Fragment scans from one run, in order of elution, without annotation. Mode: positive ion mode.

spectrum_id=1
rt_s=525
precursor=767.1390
[73.011 1]
[149.018 1]
[150.022 1]
[167.031 1]
[194.982 1]
[221.064 1]
[223.045 1]
[224.048 1]
[281.035 1]
[299.048 1]
[300.054 1]
[301.049 1]
[355.060 2]
[356.062 1]
[357.063 1]
[358.060 1]
[402.978 1]
[416.030 1]
[417.029 1]
[418.991 1]
[420.982 1]
[431.074 1]
[477.000 1]
[489.052 1]
[490.050 1]
[491.051 1]
[682.524 2]
[683.530 1]
[707.171 3]
[708.168 2]
[709.173 1]
[710.169 1]
[765.022 1]
[765.154 1]
[765.502 3]
[767.139 100]

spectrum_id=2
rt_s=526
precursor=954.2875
[73.011 10]
[149.019 11]
[167.032 12]
[223.045 19]
[239.079 12]
[281.036 13]
[284.995 12]
[297.069 23]
[299.049 37]
[300.048 8]
[301.046 9]
[355.060 100]
[356.059 36]
[357.060 27]
[359.021 26]
[371.091 52]
[372.094 25]
[373.086 17]
[429.082 33]
[430.082 19]
[431.082 13]
[445.116 18]
[534.967 10]
[594.933 15]
[608.991 8]
[668.961 13]
[728.926 18]
[729.926 11]
[730.926 8]
[742.973 17]
[818.989 8]
[950.207 20]
[951.126 25]
[951.205 31]
[952.133 22]
[952.195 21]

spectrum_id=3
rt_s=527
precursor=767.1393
[149.022 1]
[223.046 1]
[225.041 1]
[239.079 1]
[283.037 1]
[299.049 1]
[300.050 1]
[301.047 1]
[355.062 1]
[356.059 1]
[357.062 1]
[400.978 1]
[401.978 1]
[402.976 1]
[415.029 1]
[417.028 1]
[418.988 1]
[419.988 1]
[420.986 2]
[476.995 1]
[490.052 1]
[491.050 1]
[707.166 1]
[708.171 1]
[709.171 1]
[764.560 1]
[767.139 100]

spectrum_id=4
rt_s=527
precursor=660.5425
[115.007 9]
[123.016 16]
[132.037 14]
[197.171 34]
[215.161 17]
[233.171 11]
[240.217 20]
[264.217 12]
[265.200 27]
[275.189 25]
[292.214 16]
[293.199 29]
[294.205 13]
[300.277 28]
[301.281 13]
[306.229 30]
[307.218 19]
[310.226 19]
[324.243 22]
[325.227 100]
[326.229 21]
[328.240 14]
[346.252 19]
[361.272 10]
[378.277 11]
[624.525 29]
[625.518 11]
[642.529 33]
[643.525 9]
[657.371 10]
[657.448 9]
[657.511 18]
[658.369 11]
[658.425 11]
[658.543 11]
[660.536 16]

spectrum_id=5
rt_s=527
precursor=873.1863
[149.019 1]
[167.034 1]
[221.065 1]
[223.046 1]
[225.024 1]
[237.064 1]
[238.066 1]
[239.079 1]
[299.051 1]
[341.007 1]
[342.010 1]
[343.009 1]
[344.968 1]
[355.060 2]
[356.059 1]
[357.043 1]
[358.040 1]
[359.022 2]
[360.020 1]
[361.016 1]
[415.028 2]
[416.031 2]
[417.026 1]
[706.630 1]
[707.169 1]
[708.172 1]
[870.226 2]
[871.225 2]
[873.186 100]

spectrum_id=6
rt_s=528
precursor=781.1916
[149.020 1]
[167.032 1]
[223.046 3]
[224.048 1]
[225.040 1]
[266.984 1]
[281.037 1]
[282.037 1]
[283.035 1]
[284.996 2]
[285.998 1]
[286.995 1]
[297.070 1]
[299.050 4]
[300.051 2]
[301.047 3]
[341.008 1]
[342.009 1]
[343.006 1]
[355.061 7]
[356.061 6]
[357.059 8]
[358.059 2]
[359.019 3]
[359.055 1]
[360.020 2]
[361.017 3]
[371.092 2]
[372.094 2]
[373.090 3]
[374.088 1]
[429.084 1]
[430.084 1]
[431.082 2]
[447.113 1]
[781.191 100]

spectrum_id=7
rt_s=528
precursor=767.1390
[149.018 1]
[167.032 1]
[223.046 1]
[299.049 1]
[301.047 1]
[355.061 1]
[356.062 1]
[357.058 1]
[400.976 1]
[401.976 1]
[402.977 1]
[417.027 1]
[418.988 1]
[419.988 1]
[420.988 1]
[476.998 1]
[489.052 1]
[490.052 1]
[491.052 1]
[764.568 1]
[767.139 100]

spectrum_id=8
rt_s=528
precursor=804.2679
[149.020 20]
[167.032 19]
[223.046 17]
[225.025 13]
[239.078 13]
[281.038 13]
[284.996 14]
[285.024 16]
[299.050 39]
[300.049 17]
[301.046 8]
[341.006 12]
[355.060 55]
[356.062 23]
[357.059 13]
[359.047 67]
[360.046 17]
[361.018 8]
[361.044 10]
[371.093 28]
[372.094 8]
[415.032 8]
[429.081 22]
[430.084 11]
[445.115 8]
[467.098 72]
[468.097 29]
[469.094 21]
[541.117 100]
[542.118 47]
[543.116 33]
[544.121 13]
[594.935 20]
[595.936 9]
[801.166 36]
[802.169 20]

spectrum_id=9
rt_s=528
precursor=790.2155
[147.041 4]
[149.020 8]
[167.032 7]
[221.066 4]
[223.045 11]
[225.025 5]
[237.063 4]
[239.077 6]
[281.038 3]
[284.995 3]
[299.050 9]
[355.060 15]
[356.062 7]
[357.058 4]
[359.018 4]
[371.093 6]
[400.975 6]
[401.978 5]
[402.975 3]
[415.029 6]
[417.030 4]
[418.990 9]
[419.986 5]
[475.003 5]
[489.051 12]
[490.052 7]
[491.051 4]
[505.081 4]
[534.969 5]
[535.967 4]
[786.189 23]
[787.188 100]
[788.187 34]
[790.205 7]

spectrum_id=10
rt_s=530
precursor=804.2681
[147.041 13]
[149.020 30]
[167.032 29]
[221.066 15]
[223.046 30]
[225.025 25]
[239.079 28]
[281.038 33]
[282.037 15]
[284.997 16]
[299.049 89]
[300.049 37]
[301.048 25]
[341.007 22]
[355.061 100]
[356.061 40]
[357.060 23]
[359.021 64]
[359.043 51]
[360.021 30]
[361.017 20]
[371.092 37]
[372.094 14]
[415.031 22]
[416.032 13]
[429.083 36]
[430.084 22]
[431.079 14]
[445.117 11]
[467.097 60]
[468.099 24]
[469.097 15]
[541.119 87]
[542.120 35]
[543.119 26]
[801.176 13]

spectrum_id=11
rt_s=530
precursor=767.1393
[73.010 1]
[149.020 1]
[167.032 1]
[221.070 1]
[225.025 1]
[239.076 1]
[281.040 2]
[283.038 1]
[299.048 3]
[300.044 1]
[301.048 2]
[302.047 1]
[343.006 1]
[356.060 1]
[357.054 2]
[358.063 1]
[359.066 1]
[360.022 1]
[361.017 2]
[362.018 2]
[373.082 1]
[374.094 1]
[416.035 1]
[417.031 1]
[418.022 1]
[418.985 1]
[419.986 1]
[420.988 1]
[431.076 1]
[477.000 1]
[491.046 1]
[565.073 1]
[764.570 2]
[765.169 1]
[765.226 1]
[767.139 100]

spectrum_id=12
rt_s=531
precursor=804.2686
[147.040 12]
[149.020 30]
[167.032 29]
[221.066 14]
[223.046 24]
[225.026 25]
[239.078 29]
[281.038 29]
[282.039 14]
[284.996 21]
[299.049 100]
[300.049 38]
[301.048 26]
[341.008 20]
[342.010 11]
[355.060 90]
[356.061 34]
[357.060 24]
[359.022 59]
[360.020 32]
[361.018 18]
[371.093 34]
[372.094 13]
[415.030 25]
[416.031 16]
[417.028 14]
[429.082 36]
[430.082 22]
[431.080 12]
[467.097 44]
[468.097 15]
[503.104 13]
[504.106 11]
[541.119 60]
[542.120 27]
[543.118 21]

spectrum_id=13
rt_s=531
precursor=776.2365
[73.011 5]
[149.019 7]
[167.032 6]
[223.046 28]
[224.047 6]
[225.026 10]
[266.985 8]
[281.037 18]
[282.038 5]
[284.997 20]
[285.997 5]
[297.070 9]
[299.050 40]
[300.050 10]
[301.048 6]
[341.008 15]
[342.008 5]
[343.005 3]
[355.061 100]
[356.061 36]
[357.059 20]
[358.060 4]
[359.020 33]
[360.020 10]
[361.018 6]
[371.092 34]
[372.094 12]
[373.086 7]
[415.030 6]
[429.083 23]
[430.084 10]
[431.082 6]
[445.115 8]
[446.116 4]
[503.104 4]

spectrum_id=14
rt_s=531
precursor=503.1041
[73.011 6]
[147.040 13]
[149.020 32]
[150.020 5]
[151.015 3]
[167.032 30]
[168.034 6]
[221.066 4]
[239.080 12]
[281.037 39]
[282.039 13]
[283.027 13]
[299.049 100]
[300.050 28]
[301.048 14]
[326.955 7]
[341.008 5]
[344.966 28]
[345.966 7]
[346.964 4]
[359.019 8]
[415.027 8]
[417.029 4]

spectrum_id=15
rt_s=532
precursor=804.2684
[147.040 13]
[149.020 24]
[167.032 24]
[223.046 29]
[225.025 24]
[239.078 27]
[281.038 31]
[282.037 11]
[284.997 17]
[285.023 14]
[297.070 13]
[299.049 83]
[300.050 32]
[301.047 22]
[341.008 21]
[355.060 100]
[356.061 40]
[357.059 24]
[359.023 64]
[360.021 22]
[361.018 21]
[371.093 39]
[372.095 15]
[415.029 23]
[416.032 15]
[429.083 31]
[430.084 18]
[431.082 11]
[445.116 12]
[467.098 60]
[468.099 23]
[469.097 18]
[503.102 13]
[541.119 93]
[542.120 44]
[543.117 28]

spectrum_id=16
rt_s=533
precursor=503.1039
[73.010 7]
[147.041 13]
[148.043 3]
[149.020 37]
[150.021 8]
[167.032 31]
[168.031 5]
[221.067 6]
[239.077 16]
[265.004 6]
[281.037 33]
[282.039 19]
[283.022 11]
[284.016 3]
[285.021 7]
[299.050 100]
[300.050 30]
[301.048 17]
[326.954 14]
[327.956 5]
[341.009 7]
[344.967 26]
[345.965 8]
[359.017 9]
[362.980 4]
[415.032 10]
[416.029 6]
[417.030 4]
[418.989 5]

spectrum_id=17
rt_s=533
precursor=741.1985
[73.011 7]
[147.040 13]
[149.020 30]
[167.032 28]
[168.032 4]
[207.013 5]
[221.066 15]
[225.025 21]
[226.026 4]
[239.078 27]
[240.079 6]
[281.038 40]
[282.039 11]
[283.034 6]
[284.996 11]
[299.049 100]
[300.050 27]
[301.048 15]
[326.956 7]
[341.008 23]
[342.008 7]
[343.001 4]
[344.967 16]
[345.968 5]
[355.061 21]
[356.061 7]
[357.058 4]
[359.019 53]
[360.020 18]
[361.018 11]
[415.030 28]
[416.031 12]
[417.029 7]
[429.083 12]
[430.083 5]
[503.103 6]

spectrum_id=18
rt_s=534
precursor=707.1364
[149.020 1]
[167.033 1]
[223.047 2]
[224.044 1]
[225.042 1]
[283.036 1]
[284.996 1]
[286.993 1]
[299.050 2]
[300.050 1]
[301.047 1]
[343.005 1]
[355.060 2]
[356.062 2]
[357.057 4]
[358.061 1]
[359.020 1]
[360.020 1]
[361.017 2]
[371.058 1]
[371.094 1]
[372.059 1]
[372.093 1]
[373.057 1]
[373.083 1]
[417.030 1]
[431.082 1]
[447.076 1]
[521.099 1]
[707.137 100]

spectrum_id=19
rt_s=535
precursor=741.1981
[73.011 7]
[147.040 14]
[149.020 31]
[150.021 4]
[167.032 29]
[207.013 5]
[221.067 14]
[225.025 21]
[226.026 4]
[239.078 28]
[240.079 6]
[281.037 39]
[282.039 11]
[283.034 6]
[284.996 10]
[299.049 100]
[300.050 26]
[301.047 14]
[326.956 6]
[341.008 21]
[342.008 7]
[343.002 4]
[344.967 16]
[345.968 5]
[355.060 20]
[356.062 8]
[357.060 4]
[359.019 51]
[360.020 16]
[361.018 9]
[415.030 26]
[416.031 11]
[417.028 7]
[429.083 12]
[430.083 5]
[503.103 6]

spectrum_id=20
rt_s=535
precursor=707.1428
[149.019 9]
[167.032 12]
[223.047 49]
[224.046 14]
[225.033 16]
[226.027 9]
[227.026 9]
[266.988 9]
[281.037 10]
[283.036 12]
[284.998 26]
[285.995 14]
[286.995 21]
[299.050 40]
[300.050 34]
[301.047 36]
[341.008 9]
[343.007 18]
[355.060 65]
[356.063 53]
[357.060 100]
[358.060 23]
[359.018 24]
[359.058 9]
[360.019 22]
[361.018 42]
[362.017 9]
[371.093 14]
[372.097 17]
[373.091 28]
[374.088 8]
[417.033 9]
[429.082 13]
[430.081 13]
[431.082 27]
[432.081 10]

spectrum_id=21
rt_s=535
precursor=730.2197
[147.041 19]
[149.021 40]
[167.034 43]
[168.034 17]
[221.067 24]
[223.048 17]
[225.026 33]
[237.062 34]
[239.079 47]
[240.077 17]
[253.057 14]
[281.036 42]
[282.040 17]
[283.032 17]
[285.999 13]
[299.049 100]
[300.051 69]
[301.047 50]
[343.006 19]
[344.967 25]
[355.061 80]
[356.066 19]
[357.058 19]
[359.019 73]
[360.021 28]
[361.018 35]
[400.978 21]
[415.031 22]
[416.028 15]
[417.026 19]
[418.989 28]
[429.086 31]
[430.083 13]
[460.947 18]
[478.960 14]
[534.970 22]

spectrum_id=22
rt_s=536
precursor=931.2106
[147.041 1]
[149.018 1]
[167.033 1]
[223.046 4]
[224.047 1]
[225.027 1]
[226.026 1]
[239.078 1]
[281.038 1]
[297.067 1]
[299.047 2]
[300.051 1]
[301.045 1]
[341.008 1]
[355.059 6]
[356.060 3]
[357.058 3]
[359.020 2]
[360.023 1]
[361.019 1]
[371.092 1]
[372.095 1]
[373.093 1]
[415.030 1]
[429.079 2]
[430.087 1]
[431.083 2]
[447.117 1]
[534.965 1]
[594.938 1]
[595.944 1]
[668.970 1]
[742.977 1]
[781.186 1]
[929.200 2]
[931.211 100]

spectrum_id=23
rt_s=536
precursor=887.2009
[223.045 1]
[225.025 1]
[281.039 1]
[299.048 1]
[355.061 2]
[356.063 1]
[357.061 1]
[359.019 1]
[360.018 1]
[371.057 2]
[371.089 1]
[372.058 2]
[373.054 2]
[374.056 1]
[445.078 1]
[446.080 1]
[447.077 1]
[887.202 100]

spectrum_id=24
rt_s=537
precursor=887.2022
[126.038 1]
[223.047 1]
[225.025 1]
[239.079 1]
[284.997 1]
[297.037 1]
[299.049 1]
[300.049 1]
[355.060 2]
[356.061 1]
[357.061 1]
[359.019 1]
[360.021 1]
[361.019 1]
[371.056 2]
[372.055 2]
[372.093 1]
[373.055 2]
[373.089 1]
[374.060 1]
[429.084 1]
[445.080 2]
[446.081 2]
[447.078 1]
[887.201 100]

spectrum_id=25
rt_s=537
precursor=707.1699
[149.019 2]
[167.032 1]
[223.046 4]
[224.045 2]
[225.039 2]
[266.983 1]
[281.037 1]
[282.035 1]
[283.035 2]
[284.996 3]
[285.995 1]
[286.993 2]
[299.050 4]
[300.051 2]
[301.048 4]
[302.045 1]
[341.011 2]
[343.002 2]
[355.060 8]
[356.061 6]
[357.059 9]
[358.058 2]
[359.019 3]
[360.020 2]
[361.019 5]
[362.020 1]
[371.092 2]
[372.093 1]
[373.089 2]
[374.091 1]
[429.084 1]
[430.085 2]
[431.082 3]
[432.081 1]
[447.112 1]
[707.171 100]

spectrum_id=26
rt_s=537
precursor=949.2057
[147.040 12]
[149.019 27]
[167.032 26]
[221.066 31]
[225.025 21]
[239.078 59]
[240.080 12]
[281.037 24]
[284.996 17]
[299.049 63]
[300.049 15]
[301.048 9]
[341.007 18]
[344.967 7]
[355.061 100]
[356.061 33]
[357.059 18]
[359.019 50]
[360.020 17]
[361.018 10]
[400.977 14]
[415.030 32]
[416.031 11]
[417.027 7]
[418.989 23]
[419.989 8]
[429.083 33]
[430.083 13]
[431.080 8]
[460.946 10]
[475.000 14]
[489.052 31]
[490.052 14]
[491.050 8]
[534.967 13]
[549.021 13]

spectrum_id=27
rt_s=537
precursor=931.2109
[167.033 1]
[223.045 3]
[224.046 1]
[225.026 1]
[225.041 1]
[281.037 1]
[284.996 1]
[297.069 1]
[299.050 3]
[300.048 1]
[301.048 1]
[341.007 1]
[355.061 5]
[356.061 4]
[357.058 3]
[358.058 1]
[359.020 2]
[360.019 1]
[361.017 1]
[371.091 1]
[372.093 1]
[429.082 2]
[430.084 1]
[431.084 1]
[432.083 1]
[929.194 1]
[931.211 100]

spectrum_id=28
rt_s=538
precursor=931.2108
[223.046 2]
[224.047 1]
[225.037 1]
[281.037 1]
[284.997 1]
[299.049 3]
[300.047 1]
[301.048 1]
[355.061 6]
[356.060 4]
[357.059 3]
[358.060 1]
[359.019 2]
[360.021 1]
[361.017 1]
[371.093 2]
[372.092 1]
[373.087 1]
[429.085 2]
[430.084 2]
[431.080 1]
[446.113 1]
[929.196 1]
[931.210 100]

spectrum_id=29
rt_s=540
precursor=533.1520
[149.020 6]
[163.037 8]
[167.032 6]
[181.049 9]
[207.013 8]
[221.066 5]
[223.010 4]
[223.045 8]
[225.025 30]
[226.026 6]
[227.006 3]
[237.062 100]
[238.063 22]
[239.072 11]
[241.021 9]
[284.997 3]
[299.048 4]
[311.086 30]
[312.087 9]
[313.085 5]
[341.008 3]
[355.060 4]
[359.019 6]

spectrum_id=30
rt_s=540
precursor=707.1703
[73.010 1]
[167.032 1]
[168.033 1]
[223.045 4]
[224.047 1]
[225.039 1]
[227.023 1]
[281.038 1]
[283.036 1]
[284.996 2]
[286.000 1]
[286.992 1]
[299.048 3]
[300.052 2]
[301.048 2]
[302.047 1]
[341.009 1]
[343.007 1]
[355.061 5]
[356.061 4]
[357.060 6]
[358.059 1]
[359.020 2]
[359.055 1]
[360.022 2]
[361.019 3]
[362.017 1]
[371.092 1]
[372.092 1]
[373.090 2]
[429.081 1]
[430.088 1]
[431.078 2]
[432.083 1]
[447.111 1]
[707.170 100]

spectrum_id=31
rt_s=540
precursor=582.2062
[237.062 100]
[238.063 22]
[239.060 10]
[311.087 6]

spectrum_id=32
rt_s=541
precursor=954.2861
[149.020 18]
[167.031 15]
[223.044 33]
[225.030 14]
[239.079 29]
[281.037 18]
[299.049 43]
[300.048 17]
[341.007 15]
[355.060 92]
[356.061 43]
[357.057 30]
[359.019 36]
[360.018 12]
[361.020 14]
[371.093 28]
[372.092 11]
[373.086 12]
[415.030 13]
[417.033 16]
[429.081 37]
[430.083 26]
[431.082 15]
[467.097 13]
[491.060 31]
[565.079 11]
[654.910 11]
[668.957 17]
[728.923 18]
[742.972 21]
[743.980 18]
[783.189 28]
[784.197 13]
[950.185 29]
[951.187 100]
[952.183 65]

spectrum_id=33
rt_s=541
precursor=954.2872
[147.038 13]
[149.018 22]
[167.031 29]
[223.045 19]
[225.024 12]
[239.079 23]
[281.037 14]
[284.997 14]
[299.049 40]
[300.051 12]
[341.010 11]
[355.061 67]
[356.062 37]
[357.058 20]
[359.021 25]
[360.019 10]
[361.017 14]
[371.093 21]
[400.977 11]
[415.032 12]
[418.987 11]
[429.082 37]
[430.084 19]
[445.119 13]
[491.055 17]
[565.080 10]
[654.903 14]
[668.957 15]
[742.979 26]
[743.974 16]
[744.972 16]
[782.189 11]
[783.189 20]
[950.183 23]
[951.186 100]
[952.183 70]

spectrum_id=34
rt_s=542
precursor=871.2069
[73.011 1]
[149.020 1]
[167.034 1]
[223.045 2]
[224.047 1]
[225.027 1]
[237.063 4]
[238.064 2]
[239.061 2]
[281.039 1]
[282.038 1]
[283.039 1]
[284.995 1]
[299.050 3]
[300.050 1]
[301.049 1]
[341.012 1]
[355.060 4]
[356.061 4]
[357.058 4]
[358.062 1]
[359.019 2]
[360.023 1]
[361.017 1]
[371.094 1]
[372.093 1]
[373.089 1]
[429.081 1]
[430.085 1]
[431.081 1]
[447.109 1]
[869.207 2]
[871.206 100]

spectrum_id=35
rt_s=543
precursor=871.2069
[149.020 1]
[167.033 1]
[223.046 1]
[224.045 1]
[237.062 4]
[238.065 2]
[239.064 2]
[281.038 1]
[282.039 1]
[284.995 1]
[286.996 1]
[299.051 2]
[300.050 1]
[301.049 2]
[355.060 5]
[356.060 5]
[357.060 4]
[358.060 1]
[359.020 2]
[360.017 1]
[361.017 1]
[371.093 1]
[372.098 1]
[373.083 1]
[429.082 1]
[430.084 1]
[431.080 1]
[432.087 1]
[594.941 1]
[608.993 1]
[869.203 1]
[871.206 100]

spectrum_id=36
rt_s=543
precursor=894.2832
[147.039 10]
[149.020 15]
[167.032 21]
[221.065 9]
[223.045 25]
[237.063 90]
[238.064 22]
[239.073 20]
[266.987 8]
[281.037 12]
[284.997 10]
[297.068 19]
[299.050 61]
[300.050 13]
[341.007 10]
[355.061 100]
[356.061 37]
[357.059 24]
[359.019 28]
[371.093 54]
[372.094 15]
[373.083 8]
[429.085 34]
[430.084 9]
[431.079 9]
[445.111 9]
[535.968 12]
[594.934 25]
[595.933 10]
[608.992 20]
[609.987 8]
[668.958 15]
[669.968 8]
[683.010 10]
[684.006 9]
[891.194 17]

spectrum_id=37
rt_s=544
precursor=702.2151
[73.011 5]
[149.019 6]
[167.032 8]
[207.013 4]
[223.046 37]
[224.048 6]
[225.025 16]
[266.985 10]
[281.038 13]
[282.039 4]
[283.036 3]
[284.996 25]
[285.997 6]
[286.993 4]
[297.069 7]
[298.071 3]
[299.050 39]
[300.050 11]
[301.049 5]
[341.008 13]
[342.010 4]
[355.061 100]
[356.060 33]
[357.059 15]
[358.059 4]
[359.019 37]
[360.018 11]
[361.019 6]
[371.092 24]
[372.094 6]
[373.082 5]
[429.084 23]
[430.083 8]
[431.082 5]
[445.116 5]

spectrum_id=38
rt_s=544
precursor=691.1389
[223.046 3]
[224.046 1]
[225.040 2]
[226.032 1]
[227.025 1]
[281.037 1]
[283.035 1]
[284.996 1]
[286.996 1]
[299.051 2]
[300.051 1]
[301.048 2]
[302.049 1]
[355.060 2]
[356.061 2]
[357.059 3]
[358.061 1]
[359.020 1]
[361.017 1]
[371.092 1]
[373.090 1]
[431.084 1]
[691.139 100]

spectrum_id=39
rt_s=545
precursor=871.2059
[149.019 1]
[167.034 1]
[223.045 1]
[225.025 1]
[237.062 2]
[238.063 1]
[239.062 1]
[281.038 1]
[299.048 2]
[300.051 1]
[301.048 1]
[355.060 5]
[356.061 2]
[357.058 4]
[358.059 1]
[359.019 2]
[360.021 1]
[361.019 1]
[371.093 1]
[373.091 1]
[429.080 2]
[430.084 1]
[431.079 1]
[608.982 1]
[869.216 1]
[871.205 100]

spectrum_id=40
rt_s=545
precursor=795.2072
[167.032 2]
[223.044 5]
[224.046 2]
[225.024 3]
[225.043 2]
[237.063 3]
[239.057 2]
[284.993 4]
[285.997 3]
[286.987 2]
[299.048 6]
[300.049 4]
[301.046 3]
[313.065 3]
[314.062 2]
[355.058 7]
[356.061 7]
[357.056 10]
[358.059 3]
[359.020 6]
[360.020 3]
[361.013 4]
[369.077 4]
[370.076 3]
[371.079 8]
[373.074 2]
[374.036 2]
[374.086 2]
[375.031 2]
[385.108 2]
[387.108 2]
[430.081 2]
[431.083 2]
[443.094 2]
[444.098 2]
[795.206 100]

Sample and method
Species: Rivulariaceae (cyanobacteria)
Acquired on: maXis
Preparation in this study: Cyanobacteria extracts and SPE fractions; UltiMate 3000 UPLC, Kinetex 1.7 um C18 column (50x2.1 mm), maXis Impact HD Q-TOF, ESI.
Method: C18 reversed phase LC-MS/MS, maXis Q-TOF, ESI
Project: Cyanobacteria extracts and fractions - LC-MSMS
